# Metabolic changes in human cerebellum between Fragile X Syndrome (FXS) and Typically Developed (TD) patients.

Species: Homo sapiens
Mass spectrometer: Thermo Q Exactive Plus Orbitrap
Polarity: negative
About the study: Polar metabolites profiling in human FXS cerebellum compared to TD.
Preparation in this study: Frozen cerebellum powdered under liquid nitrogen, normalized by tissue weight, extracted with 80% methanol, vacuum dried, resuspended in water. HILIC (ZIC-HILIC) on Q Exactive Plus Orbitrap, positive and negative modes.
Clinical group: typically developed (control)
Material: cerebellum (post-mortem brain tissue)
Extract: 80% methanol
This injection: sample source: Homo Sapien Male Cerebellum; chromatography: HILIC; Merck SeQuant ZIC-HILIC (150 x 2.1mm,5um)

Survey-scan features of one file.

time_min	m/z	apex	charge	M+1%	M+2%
12.85	342.044	1.9e5	-	-	-
12.85	145.051	1.9e5	-	-	-
12.85	120.065	1.3e5	-	-	-
12.85	91.029	1.2e5	-	-	-
12.85	125.035	6.8e4	-	-	-
12.85	150.066	6.4e4	-	-	-
12.85	108.019	6.2e4	-	-	-
12.85	110.035	6.1e4	-	-	-
12.85	358.019	5.3e4	-	-	-
12.85	111.055	5.1e4	-	-	-
12.85	166.061	3.8e4	-	-	-
12.85	440.022	3.6e4	-	-	-
12.85	127.050	3.4e4	-	-	-
12.85	140.071	3.2e4	-	-	-
12.85	397.964	3.1e4	-	-	-
12.85	441.970	2.7e4	1	16	-
12.85	380.000	2.5e4	-	-	-
12.85	151.050	2.5e4	-	-	-
12.88	375.982	3.0e4	-	-	-
12.95	148.051	1.6e5	-	-	-
12.95	136.051	1.4e5	-	-	-
12.95	122.035	1.2e5	-	-	-
12.95	131.035	1.2e5	-	-	-
12.95	134.035	1.0e5	-	-	-
12.95	92.024	9.5e4	-	-	-
12.95	175.062	9.4e4	-	-	-
12.95	121.051	8.4e4	-	-	-
12.95	162.066	7.7e4	-	-	-
12.95	130.040	7.6e4	-	-	-
12.95	107.024	6.8e4	-	-	-
12.95	124.050	6.2e4	-	-	-
12.95	187.062	6.0e4	-	-	-
12.95	149.046	5.7e4	-	-	-
12.95	138.066	4.5e4	-	-	-
12.95	271.082	4.4e4	-	-	-
12.95	173.046	4.4e4	-	-	-
12.95	201.077	3.9e4	-	-	-
12.95	146.035	3.5e4	-	-	-
12.95	119.024	3.4e4	-	-	-
12.95	179.056	3.2e4	-	-	-
12.95	139.050	3.0e4	-	-	-
12.95	146.071	3.0e4	-	-	-
12.95	116.024	3.0e4	-	-	-
12.95	134.071	2.6e4	-	-	-
12.95	154.061	2.5e4	-	-	-
12.98	163.062	1.7e5	-	-	-
12.98	157.051	1.0e5	-	-	-
12.98	186.078	8.7e4	-	-	-
12.98	189.077	8.4e4	-	-	-
12.98	118.040	8.2e4	-	-	-
12.98	211.060	8.1e4	-	-	-
12.98	133.051	7.9e4	-	-	-
12.98	147.067	7.5e4	-	-	-
12.98	369.198	6.9e4	1	13	-
12.98	216.089	6.2e4	-	-	-
12.98	202.073	6.1e4	-	-	-
12.98	177.077	5.2e4	-	-	-
12.98	160.051	5.1e4	-	-	-
12.98	202.942	5.0e4	-	-	-
12.98	172.062	4.9e4	-	-	-
12.98	144.056	4.6e4	-	-	-
12.98	190.073	4.6e4	-	-	-
12.98	228.089	4.2e4	-	-	-
12.98	156.077	4.2e4	-	-	-
12.98	198.078	4.0e4	-	-	-
12.98	164.046	3.9e4	-	-	-
12.98	172.142	3.5e4	-	-	-
12.98	212.094	3.4e4	-	-	-
12.98	214.073	3.2e4	-	-	-
12.98	133.040	3.1e4	-	-	-
12.98	96.055	2.7e4	-	-	-
12.98	210.078	2.6e4	-	-	-
12.98	243.100	2.5e4	-	-	-
13.00	293.064	5.9e4	-	-	-
13.00	313.007	4.4e4	-	-	-
13.00	174.101	4.3e4	-	-	-
13.00	251.053	3.5e4	-	-	-
13.00	347.216	3.0e4	1	10	-
13.00	391.180	2.6e4	-	-	-
13.00	114.055	2.4e4	-	-	-
13.00	258.082	3.8e4	-	-	-
13.02	178.059	7.5e4	-	-	-
13.02	131.034	4.7e4	-	-	-
13.02	229.024	3.3e4	-	-	-
13.02	384.193	2.7e4	-	-	-
13.05	94.992	1.3e5	-	-	-
13.05	313.022	3.0e4	-	-	-
13.05	301.051	2.5e4	-	-	-
13.07	120.065	1.3e5	-	-	-
13.07	235.079	6.9e4	-	-	-
13.10	97.028	4.6e4	-	-	-
13.10	116.923	3.7e4	-	-	-
13.10	116.932	3.3e4	-	-	-
13.10	147.027	3.0e4	-	-	-
13.10	74.991	3.0e4	-	-	-
13.10	182.854	2.5e4	-	-	-
13.12	115.039	2.2e5	-	-	-
13.12	129.055	2.0e5	1	8	-
13.14	87.044	1.5e5	-	-	-
13.17	136.051	1.1e5	-	-	-
13.17	78.958	1.0e5	-	-	-
13.17	131.034	8.4e4	-	-	-
13.17	150.066	6.6e4	-	-	-
13.17	149.046	5.9e4	-	-	-
13.17	258.157	4.0e4	-	-	-
13.17	166.061	2.7e4	-	-	-
13.17	146.071	2.7e4	-	-	-
13.17	173.046	2.6e4	-	-	-
13.19	74.992	3.0e4	-	-	-
13.19	167.071	2.5e4	-	-	-
13.22	116.923	3.4e4	-	-	-
13.24	143.070	1.7e5	-	-	-
13.24	120.065	1.4e5	-	-	-
13.29	134.894	1.9e5	-	-	-
13.29	119.024	2.6e4	-	-	-
13.34	92.928	2.0e5	-	-	-
13.34	172.894	3.1e4	-	-	-
13.36	145.051	1.4e5	-	-	-
13.36	78.958	1.1e5	-	-	-
13.36	91.029	7.3e4	-	-	-
13.36	138.066	4.0e4	-	-	-
13.36	144.056	2.6e4	-	-	-
13.36	201.077	2.5e4	-	-	-
13.39	136.050	1.1e5	-	-	-
13.39	136.918	4.0e4	-	-	-
13.39	164.954	2.6e4	-	-	-
13.41	72.008	2.6e4	-	-	-
13.41	99.044	2.5e4	-	-	-
13.43	131.034	7.4e4	-	-	-
13.43	183.138	3.0e4	-	-	-
13.43	201.113	2.9e4	-	-	-
13.46	152.046	3.2e4	-	-	-
13.46	116.932	2.6e4	-	-	-
13.46	130.925	2.6e4	-	-	-
13.48	143.070	1.5e5	-	-	-
13.48	91.029	7.9e4	-	-	-
13.48	190.858	4.6e4	-	-	-
13.48	96.976	2.6e4	-	-	-
13.53	118.926	1.3e5	-	-	-
13.53	78.958	9.3e4	-	-	-
13.56	97.028	3.4e4	-	-	-
13.56	96.959	2.6e4	-	-	-
13.58	200.173	2.8e4	-	-	-
13.60	136.918	3.3e4	-	-	-
13.60	116.932	3.0e4	-	-	-
13.63	129.055	1.9e5	-	-	-
13.63	136.050	8.6e4	-	-	-
13.63	127.039	2.6e4	-	-	-
13.63	127.050	2.5e4	-	-	-
13.65	206.163	3.6e4	-	-	-
13.68	78.958	9.1e4	-	-	-
13.68	164.863	3.5e4	-	-	-
13.68	172.894	2.7e4	-	-	-
13.70	115.039	2.0e5	-	-	-
13.70	118.926	1.3e5	-	-	-
13.70	184.062	3.4e4	-	-	-
13.70	150.030	3.0e4	-	-	-
13.73	101.060	1.9e5	-	-	-
13.73	131.035	1.7e5	-	-	-
13.73	136.051	1.7e5	-	-	-
13.73	157.051	1.7e5	-	-	-
13.73	171.067	1.6e5	-	-	-
13.73	91.029	1.6e5	-	-	-
13.73	134.035	1.5e5	-	-	-
13.73	159.067	1.4e5	-	-	-
13.73	130.040	1.4e5	-	-	-
13.73	133.051	1.4e5	-	-	-
13.73	186.078	1.1e5	-	-	-
13.73	147.067	9.9e4	-	-	-
13.73	187.062	9.7e4	-	-	-
13.73	172.062	8.4e4	-	-	-
13.73	216.089	7.8e4	-	-	-
13.73	177.077	7.7e4	-	-	-
13.73	202.073	7.4e4	-	-	-
13.73	160.051	7.1e4	-	-	-
13.73	198.078	6.9e4	-	-	-
13.73	190.073	6.7e4	-	-	-
13.73	146.071	6.0e4	-	-	-
13.73	144.056	5.9e4	-	-	-
13.73	93.008	5.6e4	-	-	-
13.73	214.073	5.5e4	-	-	-
13.73	152.046	5.3e4	-	-	-
13.73	119.024	5.3e4	-	-	-
13.73	201.077	5.0e4	-	-	-
13.73	164.046	4.9e4	-	-	-
13.73	133.040	4.7e4	-	-	-
13.73	135.055	4.5e4	-	-	-
13.73	178.061	4.0e4	-	-	-
13.73	210.078	3.8e4	-	-	-
13.73	212.094	3.7e4	-	-	-
13.73	134.071	3.7e4	-	-	-
13.73	101.034	3.5e4	-	-	-
13.73	225.089	3.4e4	-	-	-
13.73	241.084	3.4e4	-	-	-
13.73	151.050	3.2e4	-	-	-
13.73	164.082	3.2e4	-	-	-
13.73	161.082	3.1e4	-	-	-
13.73	162.077	3.1e4	-	-	-
13.73	140.046	3.0e4	-	-	-
13.73	165.077	3.0e4	-	-	-
13.73	199.062	2.8e4	-	-	-
13.73	229.084	2.7e4	-	-	-
13.73	243.100	2.6e4	-	-	-
13.73	123.019	2.5e4	-	-	-
13.75	127.014	2.5e4	-	-	-
13.77	197.154	2.5e4	-	-	-
13.80	168.102	3.9e4	-	-	-
13.80	114.055	2.6e4	-	-	-
13.82	78.958	9.7e4	-	-	-
13.82	179.056	4.2e4	-	-	-
13.82	183.102	2.8e4	-	-	-
13.82	87.019	2.7e4	-	-	-
13.85	115.039	2.3e5	-	-	-
13.85	143.070	1.7e5	1	9	-
13.85	120.065	1.6e5	-	-	-
13.85	91.039	1.1e5	-	-	-
13.85	199.097	3.8e4	-	-	-
13.85	112.936	3.1e4	-	-	-
13.87	152.923	2.5e4	-	-	-
13.89	83.024	2.3e5	-	-	-
13.89	114.933	2.3e5	-	-	-
13.89	188.057	3.4e4	-	-	-
13.89	220.887	3.0e4	-	-	-
13.89	160.062	2.9e4	-	-	-
13.89	213.089	2.6e4	-	-	-
13.92	129.055	1.9e5	-	-	-
13.92	131.035	1.5e5	-	-	-
13.92	91.029	1.2e5	-	-	-
13.92	173.046	5.4e4	-	-	-
13.92	216.089	4.7e4	-	-	-
13.92	133.040	4.1e4	-	-	-
13.92	140.045	3.4e4	-	-	-
13.92	212.094	2.8e4	-	-	-
13.92	116.923	2.8e4	-	-	-
13.92	183.138	2.7e4	-	-	-
13.94	133.013	5.1e4	-	-	-
13.99	135.055	3.8e4	-	-	-
13.99	135.030	3.1e4	-	-	-
13.99	191.057	3.0e4	-	-	-
13.99	182.854	2.8e4	-	-	-
13.99	230.851	2.6e4	-	-	-
14.04	127.039	2.5e4	-	-	-
14.06	129.055	1.6e5	-	-	-
14.09	118.926	1.2e5	-	-	-
14.09	122.032	2.6e4	-	-	-
14.11	161.913	1.1e5	-	-	-
14.11	184.967	2.4e4	-	-	-
14.14	93.008	6.9e4	-	-	-
14.14	152.046	6.1e4	-	-	-
14.14	135.030	4.7e4	-	-	-
14.14	150.030	4.0e4	-	-	-
14.14	213.089	3.5e4	-	-	-
14.14	193.072	3.4e4	-	-	-
14.14	135.055	3.1e4	-	-	-
14.14	120.019	2.9e4	-	-	-
14.14	217.073	2.5e4	-	-	-
14.14	200.057	2.5e4	-	-	-
14.16	122.035	2.2e5	-	-	-
14.16	91.029	1.8e5	-	-	-
14.16	134.035	1.8e5	-	-	-
14.16	92.024	1.7e5	-	-	-
14.16	159.067	1.6e5	-	-	-
14.16	124.050	1.3e5	-	-	-
14.16	175.062	1.2e5	-	-	-
14.16	162.066	1.2e5	-	-	-
14.16	150.066	1.1e5	-	-	-
14.16	118.040	1.1e5	-	-	-
14.16	189.077	1.1e5	-	-	-
14.16	177.077	9.5e4	-	-	-
14.16	187.062	8.6e4	-	-	-
14.16	146.035	7.3e4	-	-	-
14.16	201.078	7.2e4	-	-	-
14.16	160.051	7.1e4	-	-	-
14.16	216.853	7.1e4	-	-	-
14.16	119.024	5.8e4	-	-	-
14.16	133.040	5.6e4	-	-	-
14.16	216.089	5.5e4	-	-	-
14.16	214.073	5.4e4	-	-	-
14.16	160.062	5.2e4	-	-	-
14.16	188.057	5.2e4	-	-	-
14.16	191.057	5.1e4	-	-	-
14.16	127.050	4.5e4	-	-	-
14.16	116.024	3.9e4	-	-	-
14.16	174.066	3.8e4	-	-	-
14.16	225.089	3.8e4	-	-	-
14.16	158.071	3.7e4	-	-	-
14.16	137.046	3.6e4	-	-	-
14.16	255.100	3.5e4	-	-	-
14.16	232.084	3.4e4	-	-	-
14.16	162.077	3.3e4	-	-	-
14.16	174.078	3.3e4	-	-	-
14.16	196.062	3.0e4	-	-	-
14.16	133.059	3.0e4	-	-	-
14.16	226.073	2.9e4	-	-	-
14.16	165.077	2.8e4	-	-	-
14.16	240.089	2.6e4	-	-	-
14.16	215.093	2.5e4	-	-	-
14.16	176.082	2.5e4	-	-	-
14.21	130.040	1.2e5	-	-	-
14.21	178.061	3.9e4	-	-	-
14.21	158.046	3.6e4	-	-	-
14.21	108.038	2.6e4	-	-	-
14.21	116.932	2.6e4	-	-	-
14.23	100.984	1.9e5	-	-	-
14.23	127.039	3.0e4	-	-	-
14.26	99.007	2.7e4	-	-	-
14.28	151.039	3.1e4	-	-	-
14.28	202.890	3.0e4	-	-	-
14.31	131.035	1.3e5	-	-	-
14.31	146.071	5.3e4	-	-	-
14.31	184.062	4.4e4	-	-	-
14.31	228.089	4.2e4	-	-	-
14.31	210.078	3.8e4	-	-	-
14.31	178.061	3.5e4	-	-	-
14.31	225.089	3.3e4	-	-	-
14.31	133.059	3.3e4	-	-	-
14.31	229.084	2.9e4	-	-	-
14.31	203.057	2.8e4	-	-	-
14.31	119.060	2.5e4	-	-	-
14.33	200.093	2.9e4	-	-	-
14.35	107.024	1.2e5	-	-	-
14.35	125.034	7.1e4	-	-	-
14.35	166.061	5.8e4	-	-	-
14.35	139.050	4.5e4	-	-	-
14.35	135.030	4.1e4	-	-	-
14.35	151.050	3.7e4	-	-	-
14.35	182.854	3.5e4	-	-	-
14.35	134.912	3.4e4	-	-	-
14.35	138.030	3.3e4	-	-	-
14.35	110.043	3.0e4	-	-	-
14.35	116.034	2.7e4	-	-	-
14.35	127.014	2.7e4	-	-	-
14.35	98.035	2.5e4	-	-	-
14.38	92.928	1.7e5	-	-	-
14.38	150.066	9.8e4	-	-	-
14.38	108.019	7.9e4	-	-	-
14.38	173.046	6.0e4	-	-	-
14.38	93.008	5.8e4	-	-	-
14.38	164.046	5.4e4	-	-	-
14.38	138.066	5.2e4	-	-	-
14.38	201.077	4.2e4	-	-	-
14.38	123.019	3.6e4	-	-	-
14.38	205.073	3.4e4	-	-	-
14.38	160.062	3.1e4	-	-	-
14.38	200.057	2.9e4	-	-	-
14.38	108.055	2.8e4	-	-	-
14.38	96.959	2.8e4	-	-	-
14.38	174.066	2.8e4	-	-	-
14.38	158.046	2.5e4	-	-	-
14.38	151.061	2.4e4	-	-	-
14.40	129.055	1.6e5	-	-	-
14.40	174.916	2.6e4	-	-	-
14.40	122.032	2.5e4	-	-	-
14.43	80.964	2.2e5	-	-	-
14.45	116.932	2.6e4	-	-	-
14.48	74.992	3.5e4	-	-	-
14.48	140.071	2.9e4	-	-	-
14.48	151.039	2.6e4	-	-	-
14.50	115.039	1.9e5	-	-	-
14.50	84.008	1.7e5	-	-	-
14.50	162.959	5.9e4	-	-	-
14.50	194.876	3.4e4	-	-	-
14.50	135.894	2.8e4	-	-	-
14.52	82.028	1.3e5	-	-	-
14.52	105.045	9.3e4	-	-	-
14.52	152.046	6.3e4	-	-	-
14.52	140.045	5.4e4	-	-	-
14.52	150.030	5.4e4	-	-	-
14.52	190.073	4.6e4	-	-	-
14.52	134.071	4.5e4	-	-	-
14.52	137.046	4.0e4	-	-	-
14.52	188.057	3.9e4	-	-	-
14.52	138.030	3.8e4	-	-	-
14.52	126.030	3.6e4	-	-	-
14.52	97.028	3.4e4	-	-	-
14.52	241.084	3.1e4	-	-	-
14.52	174.066	3.1e4	-	-	-
14.52	118.008	3.0e4	-	-	-
14.52	135.067	2.5e4	-	-	-
14.52	183.138	2.5e4	-	-	-
14.52	130.925	2.4e4	-	-	-
14.55	134.894	2.0e5	-	-	-
14.57	182.988	3.1e4	-	-	-
14.60	118.950	2.7e4	-	-	-
14.60	214.898	2.4e4	-	-	-
14.62	129.055	2.0e5	-	-	-
14.62	131.035	6.7e4	-	-	-
14.67	199.097	3.3e4	-	-	-
14.69	131.035	1.8e5	-	-	-
14.69	157.051	1.3e5	-	-	-
14.69	118.040	1.1e5	-	-	-
14.69	172.062	8.3e4	-	-	-
14.69	187.062	7.4e4	-	-	-
14.69	216.089	6.0e4	-	-	-
14.69	93.008	5.5e4	-	-	-
14.69	144.056	5.5e4	-	-	-
14.69	133.040	5.2e4	-	-	-
14.69	158.046	4.6e4	-	-	-
14.69	201.078	4.3e4	-	-	-
14.69	135.055	4.1e4	-	-	-
